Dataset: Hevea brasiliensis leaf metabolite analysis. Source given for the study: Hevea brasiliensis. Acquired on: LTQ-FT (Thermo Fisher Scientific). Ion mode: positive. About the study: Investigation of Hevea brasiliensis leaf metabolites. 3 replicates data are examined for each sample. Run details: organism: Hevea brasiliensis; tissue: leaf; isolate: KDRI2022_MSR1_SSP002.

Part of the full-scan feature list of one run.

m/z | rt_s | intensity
396.118 | 942 | 1.3e4
775.249 | 942 | 1.0e4
753.282 | 942 | 9.8e3
529.084 | 942 | 8.5e3
304.634 | 949 | 6.6e3
715.949 | 952 | 1.0e4
235.183 | 952 | 6.7e3
814.989 | 952 | 6.4e3
379.039 | 954 | 1.5e4
469.354 | 954 | 1.3e4
235.177 | 955 | 3.1e4
249.206 | 955 | 6.0e3
377.041 | 958 | 1.9e4
320.134 | 958 | 1.0e4
380.032 | 961 | 3.3e4
320.134 | 961 | 1.7e4
627.190 | 961 | 1.3e4
325.082 | 961 | 1.1e4
816.987 | 961 | 6.1e3
377.032 | 961 | 5.9e3
236.184 | 963 | 1.1e4
553.262 | 963 | 1.0e4
387.060 | 963 | 1.0e4
325.087 | 963 | 9.4e3
271.188 | 964 | 1.3e4
427.193 | 964 | 5.6e3
424.181 | 970 | 1.7e4
507.100 | 970 | 6.5e3
429.124 | 970 | 5.6e3
429.137 | 972 | 2.2e4
445.130 | 974 | 1.2e4
374.635 | 974 | 1.1e4
295.102 | 974 | 9.8e3
440.116 | 974 | 6.0e3
379.158 | 975 | 2.8e4
365.637 | 975 | 1.1e4
799.284 | 977 | 1.2e4
551.190 | 977 | 1.1e4
374.130 | 977 | 8.8e3
543.221 | 977 | 7.7e3
